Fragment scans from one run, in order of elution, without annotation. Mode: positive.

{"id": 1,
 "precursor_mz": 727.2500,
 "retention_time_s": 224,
 "masses": [97.0291,167.0348,177.0555,178.0587,245.0810,257.0816,273.0776,291.0867,292.0896,309.0974],
 "heights": [0.24,0.75,0.86,0.11,0.19,0.16,0.09,1.00,0.15,0.26]}

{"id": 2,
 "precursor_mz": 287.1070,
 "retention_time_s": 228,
 "masses": [107.0500,121.0295,122.0325,139.0397,147.0450,167.0348,193.0505,245.0815,246.0850,269.0813],
 "heights": [0.22,1.00,0.08,0.10,0.11,0.07,0.44,0.92,0.16,0.13]}

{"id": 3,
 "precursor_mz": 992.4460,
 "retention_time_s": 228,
 "masses": [608.2279,687.2770,743.3052,771.2975,788.3214,789.3223,964.4185,974.4023,975.3989,976.4003],
 "heights": [0.15,0.18,0.14,0.22,0.28,0.16,0.18,0.92,1.00,0.39]}

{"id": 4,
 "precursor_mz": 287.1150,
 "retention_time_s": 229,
 "masses": [107.0501,121.0298,122.0326,139.0400,147.0452,167.0350,193.0505,245.0820,246.0851,269.0814],
 "heights": [0.22,1.00,0.08,0.09,0.11,0.07,0.44,0.93,0.15,0.13]}

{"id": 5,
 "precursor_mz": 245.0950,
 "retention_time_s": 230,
 "masses": [107.0496,108.0527,139.0401,171.0805,181.0655,185.0606,199.0755,213.0555,227.0708,231.1378],
 "heights": [1.00,0.06,0.27,0.06,0.09,0.04,0.07,0.06,0.04,0.04]}

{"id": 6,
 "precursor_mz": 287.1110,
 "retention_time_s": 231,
 "masses": [107.0500,121.0293,122.0327,139.0398,147.0448,151.0398,193.0503,245.0815,246.0847,269.0811],
 "heights": [0.19,1.00,0.08,0.08,0.10,0.32,0.39,0.81,0.14,0.12]}

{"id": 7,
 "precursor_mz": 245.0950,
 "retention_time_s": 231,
 "masses": [107.0498,121.0304,139.0382,163.0221,171.0818,181.0655,199.0751,205.0164,217.0862,227.0730],
 "heights": [1.00,0.06,0.23,0.11,0.07,0.08,0.12,0.08,0.07,0.08]}

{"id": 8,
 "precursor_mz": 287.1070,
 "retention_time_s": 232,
 "masses": [107.0496,121.0292,122.0325,139.0392,147.0449,151.0398,193.0502,245.0813,246.0846,269.0809],
 "heights": [0.22,1.00,0.08,0.10,0.11,0.12,0.44,0.93,0.14,0.14]}

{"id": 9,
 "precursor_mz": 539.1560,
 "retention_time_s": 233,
 "masses": [121.0290,419.1126,419.1706,420.1158,421.1196,507.1078,508.1122,521.1222],
 "heights": [0.05,1.00,0.02,0.26,0.04,0.07,0.02,0.02]}

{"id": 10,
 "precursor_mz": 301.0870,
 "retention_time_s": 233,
 "masses": [137.0241,139.0395,151.0386,163.0400,163.0731,177.0888,178.0916,207.1000,239.1250,261.0756],
 "heights": [0.17,0.07,0.09,0.10,0.98,1.00,0.14,0.46,0.12,0.27]}

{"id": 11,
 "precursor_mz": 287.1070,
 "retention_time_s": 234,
 "masses": [107.0497,121.0294,139.0388,147.0440,151.0398,167.0348,193.0499,245.0809,246.0842,269.0800],
 "heights": [0.22,1.00,0.08,0.11,0.09,0.08,0.42,0.97,0.16,0.14]}

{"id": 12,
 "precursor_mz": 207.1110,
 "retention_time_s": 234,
 "masses": [84.9592,91.0540,119.0498,123.1156,147.0438,149.0603,167.0715,175.0374,177.0892,207.1121],
 "heights": [0.14,0.12,0.17,0.11,0.12,0.11,0.19,0.27,1.00,0.12]}

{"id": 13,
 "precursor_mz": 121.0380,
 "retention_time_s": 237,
 "masses": [67.0536,70.0126,77.0393,81.0720,93.0334,93.0699,95.0544,95.0858,105.0368,105.0733],
 "heights": [0.24,0.45,0.22,0.51,1.00,0.41,0.42,0.28,0.21,0.26]}

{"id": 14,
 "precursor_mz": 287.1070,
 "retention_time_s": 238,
 "masses": [121.0288,123.0450,137.0241,138.0273,151.0392,163.0394,177.0552,245.0813,245.1263,246.0844],
 "heights": [0.06,0.19,0.38,0.04,0.05,0.22,0.11,1.00,0.03,0.17]}

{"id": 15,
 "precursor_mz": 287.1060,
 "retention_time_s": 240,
 "masses": [107.0499,121.0294,123.0443,137.0243,151.0399,163.0393,177.0553,193.0495,245.0811,246.0843],
 "heights": [0.07,0.28,0.15,0.30,0.08,0.17,0.08,0.11,1.00,0.17]}

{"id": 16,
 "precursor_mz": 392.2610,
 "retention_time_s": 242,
 "masses": [198.1493,199.1525,262.1543],
 "heights": [1.00,0.15,0.04]}

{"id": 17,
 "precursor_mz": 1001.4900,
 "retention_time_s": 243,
 "masses": [469.3318,470.3331,485.3263,486.3287,487.3408,503.3350,631.3826,632.3860,649.3914,650.3982],
 "heights": [0.99,0.34,1.00,0.43,0.68,0.80,0.95,0.41,0.72,0.31]}

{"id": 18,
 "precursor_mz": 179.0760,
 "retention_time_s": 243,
 "masses": [95.0486,97.9688,97.9909,98.9620,123.0798,136.0213,137.0590,141.9605,147.0439,164.0406],
 "heights": [0.20,1.00,0.17,0.79,0.17,0.61,0.19,0.31,0.21,0.90]}

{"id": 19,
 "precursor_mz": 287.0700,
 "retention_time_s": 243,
 "masses": [107.0498,121.0293,122.0326,147.0443,151.0399,177.0551,193.0496,245.0809,246.0835,269.0809],
 "heights": [0.20,1.00,0.12,0.10,0.47,0.09,0.32,0.89,0.14,0.13]}

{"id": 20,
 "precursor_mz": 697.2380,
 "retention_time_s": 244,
 "masses": [97.0292,147.0450,167.0346,215.0706,257.0815,258.0844,261.0762,262.0791,279.0868,419.1334],
 "heights": [0.13,0.42,0.21,0.16,1.00,0.17,0.67,0.11,0.10,0.09]}

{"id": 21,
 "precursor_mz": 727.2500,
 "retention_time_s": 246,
 "masses": [97.0290,167.0347,177.0556,245.0809,257.0813,258.0847,291.0868,292.0899,309.0970,419.1341],
 "heights": [0.11,0.45,0.70,0.15,1.00,0.17,0.61,0.10,0.12,0.08]}

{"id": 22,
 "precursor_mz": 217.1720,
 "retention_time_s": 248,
 "masses": [119.0859,121.1019,135.0820,135.1172,157.1022,159.1177,161.0961,175.1125,185.0968,199.1477],
 "heights": [1.00,0.51,0.22,0.53,0.49,0.24,0.54,0.25,0.38,0.42]}

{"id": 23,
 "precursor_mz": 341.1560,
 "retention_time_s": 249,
 "masses": [267.0659,267.1133,268.0695,323.1285,323.1816,324.1317,325.1347],
 "heights": [0.58,0.02,0.11,1.00,0.04,0.23,0.03]}

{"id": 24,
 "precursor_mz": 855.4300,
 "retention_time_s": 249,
 "masses": [141.0173,467.3145,468.3192,485.3270,486.3280,487.3325,503.3363,504.3421,643.3479,661.3610],
 "heights": [0.03,0.12,0.04,1.00,0.34,0.07,0.44,0.13,0.03,0.05]}

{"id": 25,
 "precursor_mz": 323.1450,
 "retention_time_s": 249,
 "masses": [149.0251,219.0647,267.0655,268.0691,293.0790,307.0951],
 "heights": [0.02,0.03,1.00,0.21,0.02,0.02]}

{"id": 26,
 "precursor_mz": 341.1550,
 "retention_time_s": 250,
 "masses": [267.0654,268.0685,323.1281,324.1315,325.1333],
 "heights": [0.60,0.10,1.00,0.22,0.03]}

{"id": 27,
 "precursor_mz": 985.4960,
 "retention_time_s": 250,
 "masses": [453.3365,454.3401,471.3471,615.3892,616.3926,617.3954,647.3790,648.3819,809.4313,810.4343],
 "heights": [1.00,0.32,0.11,0.83,0.33,0.07,0.20,0.08,0.26,0.12]}

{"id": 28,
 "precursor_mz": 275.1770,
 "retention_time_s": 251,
 "masses": [123.0401,137.0618,163.0743,191.1062,193.9052,193.9331,207.1265,218.0198,231.0304,233.0457],
 "heights": [0.52,1.00,0.41,0.25,0.38,0.45,0.59,0.32,0.34,0.34]}

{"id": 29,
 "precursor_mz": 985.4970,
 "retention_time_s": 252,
 "masses": [453.3369,454.3403,471.3473,615.3897,616.3932,617.3954,647.3787,648.3824,809.4316,810.4346],
 "heights": [1.00,0.31,0.11,0.86,0.34,0.07,0.18,0.07,0.24,0.12]}

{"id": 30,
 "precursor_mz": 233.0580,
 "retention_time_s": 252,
 "masses": [109.1026,119.0856,152.9051,157.1014,166.0861,175.1129,175.9183,193.9297,218.0216,219.0241],
 "heights": [0.07,0.08,0.12,0.09,0.08,0.08,0.10,0.10,1.00,0.15]}

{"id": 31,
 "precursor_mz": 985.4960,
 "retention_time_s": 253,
 "masses": [453.3365,454.3397,471.3466,615.3889,616.3923,617.3948,633.3993,647.3784,809.4313,810.4338],
 "heights": [1.00,0.33,0.13,0.93,0.38,0.08,0.08,0.16,0.24,0.11]}

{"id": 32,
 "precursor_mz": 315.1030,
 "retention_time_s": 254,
 "masses": [231.0300,232.0331,233.0454,234.0473,255.0660,273.1473,275.1614,283.0609,300.0627,301.0608],
 "heights": [0.66,0.11,1.00,0.14,0.14,0.12,0.12,0.25,0.34,0.06]}

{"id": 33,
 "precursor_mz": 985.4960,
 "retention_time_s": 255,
 "masses": [453.3367,454.3401,471.3458,597.3763,598.3832,615.3893,616.3924,647.3782,809.4333,810.4367],
 "heights": [0.91,0.28,0.12,0.19,0.10,1.00,0.39,0.18,0.28,0.11]}

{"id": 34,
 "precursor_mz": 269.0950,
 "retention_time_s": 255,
 "masses": [121.0291,137.0198,151.0395,152.0428,177.0564,213.0909,229.0840,253.0500,254.0571,255.0652],
 "heights": [0.38,0.07,1.00,0.07,0.09,0.11,0.25,0.12,0.14,0.18]}

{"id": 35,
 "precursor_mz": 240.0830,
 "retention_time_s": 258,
 "masses": [89.0588,112.9565,137.0614,152.0171,153.0193,160.9905,167.0721,193.1281,198.0196,233.0470],
 "heights": [0.07,0.04,0.09,1.00,0.09,0.04,0.08,0.04,0.04,0.04]}

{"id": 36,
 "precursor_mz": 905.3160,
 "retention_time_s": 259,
 "masses": [167.0343,257.0813,258.0850,325.1061,337.1066,355.1176,421.1287,439.1385,451.1377,487.1594],
 "heights": [0.19,1.00,0.18,0.52,0.50,0.56,0.16,0.42,0.14,0.17]}

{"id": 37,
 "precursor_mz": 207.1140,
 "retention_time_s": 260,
 "masses": [84.9610,119.0481,128.9504,133.0663,147.0811,149.0627,175.0743,179.0699,183.0767,189.1282],
 "heights": [1.00,0.31,0.48,0.34,0.59,0.49,0.69,0.32,0.33,0.47]}

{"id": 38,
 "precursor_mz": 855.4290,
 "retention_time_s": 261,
 "masses": [467.3150,468.3181,485.3264,486.3298,487.3332,503.3370,504.3405,505.3415,643.3489,661.3613],
 "heights": [0.13,0.05,1.00,0.33,0.07,0.58,0.20,0.04,0.02,0.04]}

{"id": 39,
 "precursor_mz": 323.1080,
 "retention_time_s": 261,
 "masses": [123.0445,135.0443,137.0616,144.1024,149.0602,189.0924,191.1071,205.1237,269.0808,271.0964],
 "heights": [0.99,0.22,0.19,0.35,0.23,0.14,0.76,0.23,0.17,1.00]}

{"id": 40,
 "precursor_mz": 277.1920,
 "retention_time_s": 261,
 "masses": [103.0508,137.0603,147.0444,163.0760,177.0915,193.9280,195.9352,197.8993,197.9288,201.0460],
 "heights": [0.34,0.65,0.41,0.37,0.63,0.77,1.00,0.35,0.39,0.61]}

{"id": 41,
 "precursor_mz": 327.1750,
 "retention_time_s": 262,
 "masses": [72.0448,123.0450,135.0444,137.0603,149.0596,191.1067,205.1230,271.0970,272.0999,298.1165],
 "heights": [0.14,1.00,0.23,0.24,0.30,0.81,0.18,0.98,0.18,0.12]}

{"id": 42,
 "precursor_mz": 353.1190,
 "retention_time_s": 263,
 "masses": [117.0697,131.0500,137.0607,145.0656,163.0764,177.0918,179.0715,215.1064,299.0570,338.0773],
 "heights": [0.04,0.08,0.67,0.17,0.23,1.00,0.04,0.05,0.04,0.03]}

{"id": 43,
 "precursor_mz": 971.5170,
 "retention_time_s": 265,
 "masses": [439.3566,440.3600,441.3643,457.3654,601.4092,602.4131,633.3983,634.4027,795.4507,796.4545],
 "heights": [1.00,0.31,0.06,0.08,0.55,0.24,0.22,0.08,0.13,0.07]}

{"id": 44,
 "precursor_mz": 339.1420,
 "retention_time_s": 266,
 "masses": [123.0451,149.0606,163.0764,205.0864,267.0650,268.0686,306.0882,321.1123,322.1155,323.1209],
 "heights": [0.10,0.03,0.05,0.12,0.08,0.03,0.03,1.00,0.23,0.04]}

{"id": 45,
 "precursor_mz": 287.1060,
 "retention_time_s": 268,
 "masses": [121.0290,135.0439,137.0612,153.0559,163.0390,177.0545,245.0823,259.0970,269.0811,273.1465],
 "heights": [0.64,0.39,0.24,0.53,1.00,0.38,0.47,0.33,0.94,0.35]}

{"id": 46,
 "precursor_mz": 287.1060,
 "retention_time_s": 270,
 "masses": [121.0289,123.0446,137.0603,147.0444,149.0591,153.0557,163.0389,193.0515,245.0818,269.0801],
 "heights": [0.43,0.67,0.19,0.32,0.18,1.00,0.19,0.16,0.34,0.18]}

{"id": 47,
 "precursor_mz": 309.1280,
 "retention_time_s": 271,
 "masses": [119.0486,147.0450,147.0788,148.0480,189.0546,225.0914,226.0952],
 "heights": [0.04,1.00,0.02,0.10,0.02,0.23,0.04]}

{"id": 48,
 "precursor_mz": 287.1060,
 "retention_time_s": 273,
 "masses": [107.0511,121.0289,139.0392,147.0432,151.0398,193.0485,245.0803,245.1152,246.0855,269.0802],
 "heights": [0.15,1.00,0.18,0.12,0.49,0.34,0.80,0.27,0.11,0.16]}

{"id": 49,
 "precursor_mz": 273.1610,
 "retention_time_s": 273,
 "masses": [105.0708,121.0280,133.1036,137.0247,175.9200,193.9310,217.1198,218.1246,230.0890,257.1508],
 "heights": [0.10,0.16,0.14,0.13,0.09,0.23,1.00,0.16,0.09,0.09]}

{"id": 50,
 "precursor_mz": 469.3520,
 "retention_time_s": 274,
 "masses": [175.1489,189.1635,217.1601,233.1552,237.1490,405.3160,423.3220,433.3105,451.3211,452.3224],
 "heights": [0.74,0.22,0.27,0.50,0.36,0.27,0.22,0.39,1.00,0.31]}

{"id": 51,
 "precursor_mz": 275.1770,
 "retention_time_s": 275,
 "masses": [119.0848,131.0851,137.0597,147.1160,175.9181,193.9319,195.9300,217.1208,257.1545,259.1650],
 "heights": [0.16,0.16,0.24,0.18,0.21,0.55,0.30,1.00,0.15,0.14]}

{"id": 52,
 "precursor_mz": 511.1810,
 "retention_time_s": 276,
 "masses": [137.0241,163.0394,191.0711,192.0784,193.0849,210.0882,269.0441,301.0701,451.1379,493.1478],
 "heights": [0.70,0.89,0.36,1.00,0.42,0.38,0.77,0.59,0.96,0.46]}

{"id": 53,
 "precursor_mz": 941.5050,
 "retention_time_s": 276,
 "masses": [453.3363,454.3399,471.3473,615.3886,616.3907,647.3781,648.3803,809.4306,810.4332,811.4388],
 "heights": [0.90,0.23,0.19,0.66,0.27,0.36,0.16,1.00,0.52,0.13]}

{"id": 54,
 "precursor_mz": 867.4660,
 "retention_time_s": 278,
 "masses": [419.3319,420.3315,437.3401,479.3495,480.3557,497.3622,498.3671,499.3701,515.3751,691.4032],
 "heights": [0.06,0.03,0.05,0.12,0.03,1.00,0.41,0.07,0.05,0.10]}

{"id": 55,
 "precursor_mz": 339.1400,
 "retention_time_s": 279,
 "masses": [145.0292,147.0448,148.0483,161.0604,175.0766,177.0555,178.0587,223.0758,255.1018,256.1044],
 "heights": [0.09,0.57,0.06,0.06,0.05,1.00,0.11,0.08,0.63,0.12]}

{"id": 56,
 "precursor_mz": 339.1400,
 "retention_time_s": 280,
 "masses": [121.0291,123.0454,137.0613,147.0450,148.0479,177.0551,203.0717,219.1013,255.1022,321.1124],
 "heights": [0.33,0.11,0.10,1.00,0.13,0.73,0.32,0.24,0.40,0.46]}

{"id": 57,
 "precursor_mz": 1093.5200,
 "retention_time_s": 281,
 "masses": [453.3351,579.3678,580.3711,597.3785,598.3802,737.3879,738.3899,755.3969,773.4092,791.4191],
 "heights": [0.17,0.54,0.20,1.00,0.38,0.42,0.17,0.21,0.17,0.18]}

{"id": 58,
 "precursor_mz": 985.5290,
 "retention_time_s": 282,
 "masses": [435.3251,453.3362,454.3401,469.3329,470.3361,471.3462,487.3426,495.3507,513.3612,615.3892],
 "heights": [0.18,1.00,0.31,0.17,0.06,0.14,0.09,0.07,0.07,0.10]}

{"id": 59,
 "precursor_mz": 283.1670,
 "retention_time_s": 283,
 "masses": [163.0733,177.0890,178.0903,207.0994,208.1019,253.1419],
 "heights": [0.02,1.00,0.10,0.24,0.03,0.03]}

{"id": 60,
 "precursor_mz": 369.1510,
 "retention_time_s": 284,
 "masses": [151.0760,161.0605,175.0760,177.0556,178.0588,219.0656,245.0812,253.0860,285.1127,286.1163],
 "heights": [0.12,0.17,0.15,1.00,0.11,0.07,0.13,0.09,0.71,0.14]}

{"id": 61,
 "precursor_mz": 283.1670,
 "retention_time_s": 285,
 "masses": [121.0289,161.0602,177.0892,178.0909,207.0987,221.0601,225.0908,245.0817,253.0865,254.0907],
 "heights": [0.09,0.35,1.00,0.09,0.21,0.07,0.12,0.09,0.56,0.13]}

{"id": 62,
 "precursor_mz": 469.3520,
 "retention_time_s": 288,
 "masses": [189.1651,235.1713,405.3120,423.3260,433.3076,439.3200,440.3227,451.3195,452.3219,453.3355],
 "heights": [0.22,0.13,0.15,0.29,0.13,0.54,0.24,1.00,0.38,0.22]}

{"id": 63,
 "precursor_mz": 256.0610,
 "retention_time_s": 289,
 "masses": [165.9783,167.9942,194.0101,194.0498,195.0128,196.0056],
 "heights": [0.04,0.02,1.00,0.03,0.12,0.09]}

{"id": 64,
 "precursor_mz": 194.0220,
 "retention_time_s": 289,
 "masses": [72.9374,110.0704,113.9646,133.1025,135.0457,135.1147,136.0228,138.0671,165.9782,166.9822],
 "heights": [0.08,0.08,0.33,0.08,0.16,0.09,0.22,1.00,0.60,0.07]}

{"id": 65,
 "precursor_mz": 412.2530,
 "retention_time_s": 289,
 "masses": [121.0271,136.0630,137.0607,139.0536,147.0464,175.1102,177.0549,379.0830],
 "heights": [0.03,1.00,0.35,0.03,0.03,0.02,0.08,0.02]}

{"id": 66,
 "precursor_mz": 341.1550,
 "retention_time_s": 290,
 "masses": [123.0446,135.0455,149.0600,177.0912,187.0757,189.0912,205.0865,206.0888,271.0972,323.1288],
 "heights": [1.00,0.11,0.13,0.19,0.31,0.09,0.78,0.09,0.09,0.15]}

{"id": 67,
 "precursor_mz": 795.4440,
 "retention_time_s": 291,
 "masses": [425.3392,426.3430,451.3210,469.3311,470.3352,487.3421,488.3472,627.3558,645.3607,663.3793],
 "heights": [0.26,0.09,0.15,1.00,0.34,0.43,0.15,0.06,0.14,0.07]}

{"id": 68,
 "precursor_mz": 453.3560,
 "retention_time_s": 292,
 "masses": [149.1334,189.1638,201.1651,203.1799,299.2008,336.2827,337.1399,407.3326,435.3266,436.3300],
 "heights": [0.09,0.15,0.16,0.09,0.09,0.08,0.10,0.16,1.00,0.35]}

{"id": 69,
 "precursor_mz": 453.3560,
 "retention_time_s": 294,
 "masses": [116.0715,117.0737,189.1641,201.1633,337.1443,338.1470,339.1496,407.3310,435.3247,436.3288],
 "heights": [0.72,0.08,0.04,0.03,1.00,0.55,0.07,0.03,0.14,0.04]}

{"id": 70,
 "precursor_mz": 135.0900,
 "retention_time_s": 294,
 "masses": [79.0548,81.0337,91.0548,92.0594,105.0702,107.0863,108.0892,115.0544,117.0698,119.0501],
 "heights": [0.18,0.24,1.00,0.10,0.28,1.00,0.11,0.66,0.67,0.13]}

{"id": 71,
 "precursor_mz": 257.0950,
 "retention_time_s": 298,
 "masses": [136.9314,137.0237,147.0446,148.0475,163.0359,210.2214,211.0754,239.0709,240.0721,242.0572],
 "heights": [0.60,1.00,0.55,0.07,0.06,0.13,0.12,0.20,0.06,0.07]}

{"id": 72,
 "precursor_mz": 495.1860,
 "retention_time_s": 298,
 "masses": [121.0281,177.0555,192.0770,253.0498,269.0802,285.0753,437.3369,455.2131,455.7133,477.1536],
 "heights": [0.29,0.42,0.65,0.70,1.00,0.58,0.52,0.31,0.21,0.80]}

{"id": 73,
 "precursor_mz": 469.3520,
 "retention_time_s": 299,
 "masses": [175.1499,189.1651,217.1594,233.1556,235.1701,423.3264,439.3224,451.3200,452.3246,453.3353],
 "heights": [0.39,0.27,0.20,0.23,0.95,0.20,0.35,1.00,0.37,0.34]}

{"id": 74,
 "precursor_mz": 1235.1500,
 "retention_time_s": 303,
 "masses": [453.3372,453.4008,454.3406,455.3432,471.3476,472.3510,647.3792,648.3826,823.4115,824.4142],
 "heights": [1.00,0.04,0.33,0.06,0.18,0.06,0.26,0.11,0.07,0.03]}

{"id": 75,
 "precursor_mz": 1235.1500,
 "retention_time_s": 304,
 "masses": [453.3369,454.3401,455.3414,471.3476,472.3515,647.3788,648.3824,649.3851,823.4111,824.4124],
 "heights": [1.00,0.35,0.06,0.18,0.06,0.26,0.11,0.03,0.07,0.03]}

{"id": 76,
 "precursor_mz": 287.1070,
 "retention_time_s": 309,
 "masses": [121.0290,122.0331,151.0398,152.0420,193.0487,245.0820,269.0804,273.1837],
 "heights": [0.79,0.05,1.00,0.09,0.04,0.06,0.02,0.02]}

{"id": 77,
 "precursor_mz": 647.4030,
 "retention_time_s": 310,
 "masses": [453.3368,454.3402,455.3433,471.3470],
 "heights": [1.00,0.34,0.06,0.03]}

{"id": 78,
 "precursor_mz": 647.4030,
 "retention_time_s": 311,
 "masses": [453.3365,454.3395,455.3429,471.3456],
 "heights": [1.00,0.32,0.06,0.03]}

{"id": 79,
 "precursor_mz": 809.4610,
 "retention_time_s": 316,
 "masses": [439.3576,439.4203,440.3607,441.3648,457.3677,633.3995,634.4030],
 "heights": [1.00,0.04,0.33,0.06,0.05,0.14,0.06]}

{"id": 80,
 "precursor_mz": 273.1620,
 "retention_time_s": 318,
 "masses": [107.0494,119.0859,121.0294,133.1027,137.0233,137.0619,145.1021,147.1167,177.0930,257.1540],
 "heights": [0.26,0.32,0.58,0.44,1.00,0.40,0.29,0.57,0.44,0.22]}

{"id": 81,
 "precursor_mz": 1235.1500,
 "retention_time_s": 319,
 "masses": [453.3371,454.3400,455.3433,471.3469,472.3509,647.3781,648.3832,649.3842,823.4080],
 "heights": [1.00,0.34,0.06,0.16,0.05,0.22,0.08,0.02,0.04]}

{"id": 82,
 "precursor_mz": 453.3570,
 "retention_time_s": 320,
 "masses": [189.1638,191.1803,201.1645,203.1795,235.1701,247.1699,407.3300,435.3261,436.3294,437.3399],
 "heights": [0.31,1.00,0.38,0.28,0.48,0.46,0.35,0.60,0.20,0.27]}

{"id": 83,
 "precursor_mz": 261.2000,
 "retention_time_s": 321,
 "masses": [131.0501,137.0607,145.0656,159.0812,163.0761,164.0792,177.0918,178.0945,191.1072,229.1598],
 "heights": [0.12,0.22,0.18,0.08,1.00,0.12,0.97,0.11,0.21,0.08]}

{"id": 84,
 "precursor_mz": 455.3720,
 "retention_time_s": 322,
 "masses": [191.1801,192.1834,201.1644,203.1796,217.1951,219.1749,233.1545,247.1698,248.1723,437.3415],
 "heights": [1.00,0.16,0.36,0.26,0.15,0.11,0.12,0.53,0.10,0.28]}

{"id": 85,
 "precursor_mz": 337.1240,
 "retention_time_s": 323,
 "masses": [203.0710,267.0652,281.1176,283.0607,284.0641,295.0610,296.0637,309.0766,309.1122,319.0966],
 "heights": [0.08,0.08,0.05,1.00,0.17,0.67,0.13,0.08,0.13,0.08]}

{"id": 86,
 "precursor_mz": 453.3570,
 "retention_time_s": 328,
 "masses": [121.0292,155.0709,163.0766,189.1651,235.1692,332.0408,333.0435,334.0385,407.3314,435.3241],
 "heights": [0.88,0.35,0.37,0.23,0.40,1.00,0.94,0.63,0.40,0.55]}

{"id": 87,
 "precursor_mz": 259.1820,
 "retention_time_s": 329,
 "masses": [131.0497,136.9316,137.0602,145.0658,163.0760,164.0786,177.0914,178.0941,191.1068,229.1593],
 "heights": [0.15,0.13,0.27,0.12,1.00,0.13,0.67,0.07,0.11,0.07]}

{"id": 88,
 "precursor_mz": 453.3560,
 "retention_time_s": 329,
 "masses": [121.0287,189.1626,191.1797,201.1631,247.1687,332.0401,333.0443,334.0378,435.3253,437.3407],
 "heights": [0.54,0.31,1.00,0.35,0.54,0.76,0.78,0.42,0.40,0.39]}

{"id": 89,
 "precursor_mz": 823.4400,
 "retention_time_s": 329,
 "masses": [141.0188,159.0297,177.0400,317.0501,409.3461,437.3413,438.3447,453.3358,455.3520,456.3555],
 "heights": [0.22,0.26,0.19,0.16,0.24,0.98,0.27,0.26,1.00,0.28]}

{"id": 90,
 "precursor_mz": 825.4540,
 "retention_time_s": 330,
 "masses": [141.0191,159.0298,177.0400,317.0512,397.3101,409.3473,437.3425,438.3456,455.3529,456.3561],
 "heights": [0.24,0.26,0.20,0.16,0.14,0.24,0.99,0.33,1.00,0.35]}

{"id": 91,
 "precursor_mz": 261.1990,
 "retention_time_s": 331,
 "masses": [131.0497,137.0606,145.0658,163.0763,164.0797,173.0965,177.0919,178.0951,191.1075,229.1590],
 "heights": [0.14,0.27,0.14,1.00,0.12,0.05,0.66,0.09,0.10,0.07]}

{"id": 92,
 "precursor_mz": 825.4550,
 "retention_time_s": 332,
 "masses": [141.0190,159.0296,177.0401,317.0501,409.3456,437.3412,438.3445,454.3390,455.3513,456.3545],
 "heights": [0.23,0.27,0.20,0.15,0.22,0.90,0.31,0.22,1.00,0.35]}

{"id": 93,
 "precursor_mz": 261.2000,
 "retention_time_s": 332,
 "masses": [131.0496,137.0603,145.0647,159.0813,163.0760,164.0785,177.0915,178.0952,191.1076,229.1600],
 "heights": [0.13,0.28,0.16,0.06,1.00,0.12,0.70,0.08,0.11,0.06]}

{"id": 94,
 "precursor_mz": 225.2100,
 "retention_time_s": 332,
 "masses": [61.0399,83.0860,100.1129,101.1161,143.1189,144.1215],
 "heights": [0.03,0.11,1.00,0.07,0.31,0.03]}

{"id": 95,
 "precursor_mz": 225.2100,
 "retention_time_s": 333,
 "masses": [61.0394,83.0859,100.1129,101.1158,143.1187,144.1218],
 "heights": [0.03,0.11,1.00,0.07,0.30,0.02]}

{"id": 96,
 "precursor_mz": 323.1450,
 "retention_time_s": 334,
 "masses": [149.0252,267.0655,268.0698,269.0771],
 "heights": [0.04,1.00,0.21,0.06]}

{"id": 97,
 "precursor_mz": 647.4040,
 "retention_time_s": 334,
 "masses": [453.3370,453.4004,454.3405,455.3433,471.3470],
 "heights": [1.00,0.03,0.34,0.06,0.03]}

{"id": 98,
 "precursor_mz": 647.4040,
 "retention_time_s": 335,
 "masses": [453.3369,453.3988,454.3403,455.3426,471.3467],
 "heights": [1.00,0.02,0.35,0.06,0.03]}

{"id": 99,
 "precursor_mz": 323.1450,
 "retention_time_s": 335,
 "masses": [149.0237,267.0659,267.1131,268.0695,269.0725],
 "heights": [0.02,1.00,0.03,0.22,0.03]}

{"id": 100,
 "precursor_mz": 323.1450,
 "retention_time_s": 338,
 "masses": [149.0235,267.0655,268.0691,269.0708],
 "heights": [0.02,1.00,0.21,0.04]}

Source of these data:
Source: Camellia sinensis
Material: green tea
Dataset: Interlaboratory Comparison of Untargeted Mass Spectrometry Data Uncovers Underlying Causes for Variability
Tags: natural products, green tea, comparison
